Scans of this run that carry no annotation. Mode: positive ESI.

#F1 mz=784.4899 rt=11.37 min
x: [441.154,485.149,529.242,679.317,723.319,740.357,748.274,766.022,766.545,767.252,772.974]
abundance: [38,64,33,34,89,69,91,245,144,999,34]

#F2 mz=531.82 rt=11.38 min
x: [386.240,404.358,414.309,416.217,440.316,441.052,443.527,451.162,467.413,468.329,469.241,470.340,471.129,473.366,478.293,485.173,486.401,487.225,488.226,495.179,495.690,496.210,497.253,504.299,510.504,513.132,514.125,515.095,521.976,523.188]
abundance: [159,118,30,35,39,42,43,32,52,30,93,62,41,32,46,98,35,97,171,105,34,167,33,30,37,806,999,89,31,717]

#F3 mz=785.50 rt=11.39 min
x: [309.153,442.097,619.101,688.604,723.100,724.331,741.228,748.967,749.716,750.524,767.143,768.159,773.620,776.187]
abundance: [59,64,31,33,54,39,92,33,39,35,634,999,34,45]

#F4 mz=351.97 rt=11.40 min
x: [292.882,293.800,333.096,334.077,335.153]
abundance: [999,43,130,171,40]

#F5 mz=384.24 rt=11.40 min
x: [132.956,154.925,177.081,199.103,220.996,242.917,265.005,286.891,302.190,309.250,311.967,321.107,323.930,338.089,338.942,340.255,348.081,349.111,352.166,356.111,361.216,362.070,366.181,367.129,369.134]
abundance: [76,68,112,204,331,206,50,44,44,36,79,61,83,118,75,185,137,43,86,47,30,44,999,211,39]

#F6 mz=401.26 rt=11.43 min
x: [245.924,312.196,314.276,316.296,321.233,339.097,341.329,342.231,355.185,357.158,358.150,359.176,365.097,369.109,371.213,378.132,383.145,384.095]
abundance: [31,32,32,31,35,46,38,39,135,117,62,31,64,40,38,30,999,330]

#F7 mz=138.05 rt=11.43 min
x: [68.999,92.073,94.869,95.927,108.114,109.078,109.969,119.974]
abundance: [86,39,83,999,34,58,325,784]

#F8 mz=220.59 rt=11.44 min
x: [121.042,136.086,136.978,147.123,149.064,160.052,161.096,164.056,165.166,173.999,175.013,176.061,176.940,177.961,178.966,185.147,190.926,192.073,193.100,202.011,203.017,203.916,206.111]
abundance: [32,35,71,32,32,60,54,39,43,80,152,178,83,302,175,54,147,134,233,894,999,64,35]

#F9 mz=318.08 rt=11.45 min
x: [151.882,167.011,179.039,256.253,257.205,272.080,273.979,282.101,290.207,300.085]
abundance: [270,999,205,208,88,62,31,50,31,339]

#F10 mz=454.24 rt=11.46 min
x: [206.174,224.123,234.124,373.274,390.187,392.159,394.150,408.244,409.134,410.138,417.302,418.143,419.173,435.283,436.219,437.166,445.281]
abundance: [40,174,38,32,32,54,50,93,50,61,38,98,56,201,999,162,30]

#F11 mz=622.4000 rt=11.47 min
x: [450.211,485.075,494.948,545.190,548.347,559.544,560.411,561.210,576.269,578.216,579.103,586.342,587.230,590.170,592.156,595.376,603.628,604.182,605.200,612.766,613.315]
abundance: [41,32,32,37,38,31,51,68,71,230,34,169,124,63,36,50,90,999,826,40,114]

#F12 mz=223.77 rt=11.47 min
x: [149.080,163.039,164.179,164.992,166.011,177.079,178.041,178.974,179.950,181.013,182.955,195.107,196.209,205.084,206.014,207.065]
abundance: [32,84,43,59,99,152,96,69,79,80,44,71,43,999,556,49]

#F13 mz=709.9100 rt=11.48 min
x: [336.390,398.205,509.024,555.091,576.166,580.874,585.203,592.374,611.976,622.251,629.160,633.088,643.575,647.351,648.304,662.182,664.253,665.268,666.401,667.476,673.397,674.291,680.345,688.417,691.226,692.282,693.158,700.171,700.679]
abundance: [30,51,54,50,51,44,52,31,45,47,84,35,46,139,38,36,51,91,162,39,119,152,31,34,999,654,99,96,103]

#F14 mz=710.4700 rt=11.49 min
x: [480.880,528.190,600.908,621.272,628.322,635.354,637.259,646.280,648.100,651.313,660.164,664.250,666.219,667.058,674.241,675.126,691.554,692.194,693.242,701.810]
abundance: [38,47,31,38,35,77,37,36,52,32,41,44,160,35,116,59,56,999,302,53]

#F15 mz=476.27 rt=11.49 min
x: [232.072,244.202,246.101,250.278,262.108,274.071,290.115,292.189,293.219,308.295,318.191,319.039,336.167,337.147,342.228,359.229,384.218,387.205,394.255,396.095,412.305,413.833,415.122,416.197,430.170,431.365,432.195,433.159,440.209,441.222,444.240,448.241,457.200,458.193,459.087,467.078]
abundance: [73,48,98,60,105,214,147,476,104,75,172,43,999,207,65,60,56,44,55,45,56,40,75,68,217,123,230,111,136,85,40,44,251,979,399,60]

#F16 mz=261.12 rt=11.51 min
x: [218.913,229.008,243.020]
abundance: [111,999,143]

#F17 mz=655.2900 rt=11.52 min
x: [309.349,319.377,482.731,483.284,484.497,509.454,522.152,524.161,526.206,527.413,532.285,534.014,540.550,555.062,573.227,579.223,588.688,592.148,593.205,601.347,609.337,610.237,610.856,611.380,612.388,615.964,617.478,618.532,619.135,620.047,627.602,636.128,636.763,637.280,638.340,645.916]
abundance: [56,46,33,34,34,36,49,48,49,45,42,41,57,40,52,33,33,43,63,90,49,47,78,196,34,47,55,119,193,88,65,122,269,999,176,211]

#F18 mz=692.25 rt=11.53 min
x: [356.153,401.231,482.078,526.985,537.358,546.162,547.045,564.049,565.884,602.347,604.583,613.259,615.875,619.094,625.363,629.147,629.925,630.596,632.127,634.177,638.277,645.360,647.324,648.184,655.292,656.303,657.213,660.068,661.628,662.387,663.188,669.448,673.239,674.210,675.248,682.577]
abundance: [38,36,53,68,41,96,83,89,35,49,34,34,57,63,128,120,135,35,81,35,73,63,119,177,105,160,74,46,60,60,68,85,610,999,261,99]

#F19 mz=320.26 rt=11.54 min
x: [166.089,243.123,256.209,260.107,274.082,276.185,277.030,278.223,284.121,285.187,291.980,302.134,303.075,311.107]
abundance: [42,44,45,37,126,446,37,33,56,35,51,999,142,36]

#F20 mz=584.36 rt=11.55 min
x: [344.013,521.080,522.207,525.290,538.072,539.344,540.327,548.151,549.086,552.027,566.111,567.106,574.647,575.262,575.765]
abundance: [31,32,58,43,34,39,155,86,147,32,999,639,81,81,115]

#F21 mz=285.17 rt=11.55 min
x: [151.029,161.055,195.035,207.134,225.230,239.023,240.198,240.956,243.029,249.187,257.045,266.259,267.043,268.075,275.919]
abundance: [67,76,98,99,39,110,48,43,50,48,57,36,999,73,44]

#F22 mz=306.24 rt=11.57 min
x: [166.070,180.112,260.116,261.046,262.071,270.124,278.156,288.104,289.141]
abundance: [85,999,69,65,59,45,46,380,146]

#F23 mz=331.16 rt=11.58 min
x: [231.121,245.073,257.241,267.213,268.156,269.246,271.189,285.199,286.110,287.161,289.051,295.155,303.222,312.296,313.072,314.190,316.086,317.127,322.069]
abundance: [45,89,34,35,38,31,148,135,73,87,38,83,60,56,999,142,149,31,40]

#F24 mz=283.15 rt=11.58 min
x: [181.052,195.141,219.153,223.107,237.040,238.203,239.123,240.228,241.103,247.167,250.721,252.198,255.107,264.244,265.042,266.102]
abundance: [60,32,39,67,167,32,82,54,66,113,55,31,82,86,999,185]

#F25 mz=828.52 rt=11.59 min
x: [525.156,620.130,629.583,682.799,698.466,704.329,721.246,723.310,728.279,743.874,756.110,760.290,761.745,765.972,767.347,768.512,769.768,770.552,782.152,784.370,789.799,792.292,792.995,797.065,798.434,800.236,805.632,810.211,811.212]
abundance: [32,33,32,32,30,52,51,30,99,33,32,43,53,109,77,73,35,46,40,170,32,74,54,67,43,43,49,731,999]

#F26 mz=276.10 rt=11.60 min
x: [214.215,216.049,230.039,231.104,232.072,234.048,240.073,244.139,248.011,257.275,258.027,259.001]
abundance: [42,130,181,38,145,62,48,54,122,75,999,112]

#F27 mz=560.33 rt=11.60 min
x: [305.294,332.319,349.213,411.234,415.109,419.109,431.328,432.142,433.192,446.361,447.167,460.212,462.298,471.034,479.329,480.212,481.186,484.491,489.133,498.455,513.255,513.930,514.464,515.259,516.233,517.332,518.777,524.304,525.118,533.426,537.619,541.230,542.127,543.093,543.989,550.934]
abundance: [56,36,35,50,65,44,41,74,65,48,37,43,38,44,40,46,53,48,44,49,36,46,105,90,130,83,43,204,684,50,53,100,999,965,67,146]

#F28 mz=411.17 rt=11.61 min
x: [294.907,297.195,321.315,323.098,347.196,349.357,350.190,357.124,365.083,366.203,367.144,368.339,374.273,375.211,376.241,379.042,392.218,393.055,394.143,401.731,402.689]
abundance: [44,37,36,43,37,92,30,41,114,59,140,39,31,115,31,53,120,999,161,73,43]

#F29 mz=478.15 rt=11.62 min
x: [397.943,432.174,433.186,434.149,442.204,443.167,459.223,460.130,461.106]
abundance: [40,45,60,87,203,38,279,999,78]

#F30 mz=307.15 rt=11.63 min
x: [133.963,180.139,181.056,245.226,261.077,262.208,263.090,271.220,288.204,289.098,290.102]
abundance: [68,999,126,52,81,45,37,47,52,326,36]

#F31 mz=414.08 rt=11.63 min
x: [127.948,133.068,145.949,147.146,186.028,193.147,208.046,265.255,268.150,269.030,286.076,325.246,333.156,335.955,350.105,351.163,352.159,353.338,354.187,368.187,369.157,370.230,377.174,378.228,379.193,382.146,386.168,395.188,396.152,397.038]
abundance: [37,42,153,38,31,120,42,41,340,31,68,32,50,68,35,94,61,30,94,79,47,123,68,81,48,53,35,393,999,186]

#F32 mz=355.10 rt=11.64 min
x: [267.135,269.175,278.015,287.123,290.300,291.196,293.086,294.147,295.085,301.160,308.137,309.002,310.074,311.121,312.034,313.173,318.158,319.054,320.116,323.040,327.239,336.199,337.113,337.976,346.747]
abundance: [44,38,30,79,31,46,74,71,72,43,58,186,109,99,52,47,63,135,31,39,89,308,999,181,30]

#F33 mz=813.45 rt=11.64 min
x: [322.921,333.265,456.034,469.072,474.960,513.298,555.548,557.527,595.815,598.444,609.157,615.721,631.370,632.290,655.430,662.114,689.279,711.387,714.324,741.166,745.098,749.132,750.130,751.183,763.030,769.003,769.516,776.441,777.274,782.384,789.601,791.097,794.554,795.163,796.322,804.886]
abundance: [65,49,71,61,40,46,45,39,51,42,42,53,41,47,45,45,40,43,53,44,67,50,44,168,85,77,143,45,215,97,44,84,45,999,121,48]

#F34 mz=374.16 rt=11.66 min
x: [215.058,233.058,272.097,300.083,318.175,321.070,328.255,329.115,330.326,338.221,339.078,355.199,356.167,357.125]
abundance: [32,196,31,49,36,41,85,34,51,191,124,145,999,88]

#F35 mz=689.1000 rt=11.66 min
x: [378.106,431.245,497.910,533.954,536.288,560.419,561.242,590.420,609.074,613.347,625.404,626.201,627.165,630.431,634.043,642.296,643.218,644.121,645.162,652.246,653.234,656.128,657.476,661.244,670.225,671.217,677.785,679.403,680.093,680.682]
abundance: [41,36,32,34,43,79,50,40,31,52,63,66,94,49,41,37,77,131,223,263,268,95,43,35,754,999,44,115,33,89]

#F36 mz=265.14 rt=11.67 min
x: [181.093,205.165,207.066,209.030,219.108,220.117,221.034,223.086,229.097,233.024,237.208,247.069,247.963]
abundance: [49,84,167,32,174,57,48,52,95,48,108,999,89]

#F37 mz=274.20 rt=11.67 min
x: [188.146,196.171,206.132,214.101,228.026,230.060,238.161,246.144,255.212,256.100,257.053]
abundance: [37,71,30,999,58,40,56,38,90,439,113]

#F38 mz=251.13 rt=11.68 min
x: [173.010,177.087,187.114,191.047,195.135,204.977,206.198,207.060,209.060,215.024,223.196,232.081,233.032,234.156]
abundance: [31,43,53,85,49,125,46,46,73,63,56,85,999,68]

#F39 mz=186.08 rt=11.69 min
x: [87.994,125.946,127.022,138.012,139.980,141.992,143.958,154.036,155.815,158.105,167.921,169.063]
abundance: [42,315,139,140,156,160,354,118,34,106,999,31]

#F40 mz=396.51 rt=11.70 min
x: [318.162,324.339,333.230,334.191,336.179,337.161,342.225,350.244,351.116,352.268,353.174,360.093,361.061,366.083,368.158,369.056,378.140,379.108,380.099,387.782]
abundance: [38,48,35,34,76,70,38,114,118,148,43,136,104,38,106,31,999,572,34,33]

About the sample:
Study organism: Coral reef sea water
Instrument: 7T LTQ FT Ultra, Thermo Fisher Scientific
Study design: Dissolved organic matter in reef seawater was profiled to test how sponge metabolism changes its composition. Seawater entering (inhalant) and exiting (exhalent) two Caribbean sponge species was compared with off reef seawater.
This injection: treatment: off reef seawater; material: seawater dissolved organic matter extract; method: reverse phase LC, positive ESI, FT-ICR; setting: near-shore hard bottom reef
Title: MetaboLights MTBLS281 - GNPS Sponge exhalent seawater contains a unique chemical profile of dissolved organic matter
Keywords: Coral reef sea water
MassIVE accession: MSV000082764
